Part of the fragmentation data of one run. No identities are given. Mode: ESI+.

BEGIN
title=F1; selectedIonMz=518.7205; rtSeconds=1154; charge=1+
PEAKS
- 184.1811 [100]
- 185.1856 [5]
- 500.4101 [68]
- 501.3947 [13]
END

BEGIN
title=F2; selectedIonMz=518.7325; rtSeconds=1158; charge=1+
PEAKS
- 184.1453 [100]
- 500.4097 [47]
- 501.4340 [11]
END

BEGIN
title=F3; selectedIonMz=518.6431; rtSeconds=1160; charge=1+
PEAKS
- 184.1758 [100]
- 500.4195 [95]
- 501.2453 [7]
- 501.5485 [14]
END

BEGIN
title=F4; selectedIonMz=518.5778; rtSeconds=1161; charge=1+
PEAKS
- 184.1851 [100]
- 500.4232 [67]
- 500.5563 [13]
END

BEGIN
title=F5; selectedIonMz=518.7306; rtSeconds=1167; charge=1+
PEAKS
- 184.1521 [100]
- 185.1603 [5]
- 441.2428 [3]
- 500.4340 [82]
- 501.3792 [11]
END

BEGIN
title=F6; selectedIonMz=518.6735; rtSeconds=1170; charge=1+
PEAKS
- 184.1501 [100]
- 185.1266 [4]
- 258.2421 [4]
- 500.3918 [50]
- 501.4954 [14]
END

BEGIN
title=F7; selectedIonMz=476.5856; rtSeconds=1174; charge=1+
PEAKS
- 319.1798 [3]
- 335.3589 [54]
- 336.3793 [13]
- 415.3075 [9]
- 458.3740 [100]
END

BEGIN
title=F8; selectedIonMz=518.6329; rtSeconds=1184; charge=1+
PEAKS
- 184.1528 [25]
- 500.4130 [100]
- 501.4481 [14]
END

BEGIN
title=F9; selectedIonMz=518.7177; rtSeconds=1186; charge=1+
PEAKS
- 184.1628 [32]
- 500.4277 [100]
- 501.4382 [10]
END

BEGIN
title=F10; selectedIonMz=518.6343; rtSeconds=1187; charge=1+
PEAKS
- 184.1847 [27]
- 500.4205 [100]
- 501.3281 [11]
END

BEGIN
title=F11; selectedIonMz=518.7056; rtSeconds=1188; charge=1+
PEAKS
- 184.1695 [24]
- 500.4093 [100]
- 501.4449 [14]
END

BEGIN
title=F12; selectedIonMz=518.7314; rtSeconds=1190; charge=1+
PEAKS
- 184.1442 [36]
- 500.4092 [100]
- 501.4174 [14]
END

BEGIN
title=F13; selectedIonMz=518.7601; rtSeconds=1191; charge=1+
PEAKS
- 184.1770 [25]
- 185.0855 [4]
- 441.3358 [5]
- 500.3858 [100]
- 501.4987 [19]
END

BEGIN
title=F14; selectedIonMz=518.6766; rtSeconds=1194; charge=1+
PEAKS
- 184.1378 [40]
- 441.3159 [4]
- 500.4398 [100]
- 501.4029 [10]
END

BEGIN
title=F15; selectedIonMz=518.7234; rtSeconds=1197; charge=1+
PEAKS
- 184.1732 [24]
- 500.4574 [100]
- 501.4557 [15]
END

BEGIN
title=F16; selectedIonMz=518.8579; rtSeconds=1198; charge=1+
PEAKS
- 184.1215 [26]
- 500.3865 [100]
- 501.3836 [16]
END

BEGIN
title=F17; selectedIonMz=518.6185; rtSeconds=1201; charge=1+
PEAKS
- 184.1370 [34]
- 441.3672 [4]
- 500.3922 [100]
- 501.4483 [11]
END

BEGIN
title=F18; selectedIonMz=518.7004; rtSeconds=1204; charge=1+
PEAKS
- 184.1921 [44]
- 500.4478 [100]
- 501.4209 [19]
END

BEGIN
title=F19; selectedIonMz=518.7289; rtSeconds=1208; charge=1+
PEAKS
- 184.1704 [53]
- 500.4370 [100]
- 501.4106 [15]
END

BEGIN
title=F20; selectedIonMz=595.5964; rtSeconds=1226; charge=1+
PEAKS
- 335.2816 [35]
- 577.3969 [100]
END

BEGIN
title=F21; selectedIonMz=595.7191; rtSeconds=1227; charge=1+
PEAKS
- 335.3360 [25]
- 576.9304 [5]
- 577.3967 [100]
END

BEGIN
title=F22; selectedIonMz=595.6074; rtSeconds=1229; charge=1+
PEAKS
- 335.3559 [41]
- 577.3981 [100]
END

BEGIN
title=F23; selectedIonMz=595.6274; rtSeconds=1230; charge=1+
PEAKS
- 335.3011 [28]
- 559.4611 [5]
- 577.3868 [100]
- 578.5241 [3]
END

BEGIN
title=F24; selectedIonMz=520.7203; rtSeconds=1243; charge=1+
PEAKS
- 184.1460 [100]
- 185.1639 [4]
- 502.4073 [59]
- 503.4134 [13]
END

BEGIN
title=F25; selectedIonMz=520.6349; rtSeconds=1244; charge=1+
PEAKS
- 184.1421 [100]
- 502.4407 [85]
- 503.4575 [12]
END

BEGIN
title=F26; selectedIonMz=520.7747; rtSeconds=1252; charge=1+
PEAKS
- 184.1429 [100]
- 502.4456 [55]
- 503.4345 [11]
END

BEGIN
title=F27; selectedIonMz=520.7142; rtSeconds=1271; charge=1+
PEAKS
- 184.1378 [31]
- 502.4266 [100]
- 503.4576 [10]
END

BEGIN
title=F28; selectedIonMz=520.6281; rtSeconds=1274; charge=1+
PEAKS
- 184.1411 [27]
- 502.4350 [100]
- 503.3778 [18]
END

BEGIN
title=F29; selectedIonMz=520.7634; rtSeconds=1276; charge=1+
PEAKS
- 184.1537 [22]
- 502.4742 [100]
- 503.3644 [11]
END

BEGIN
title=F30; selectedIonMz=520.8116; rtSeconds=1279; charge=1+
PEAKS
- 184.1457 [26]
- 185.2207 [4]
- 443.2987 [5]
- 502.4359 [100]
- 503.4956 [26]
END

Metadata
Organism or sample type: Chlosyne lacinia
Sample: material: pupae; method: positive mode, ion trap; extract: methanol:water 7:3
Data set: C.lacinia e T. diversifolia
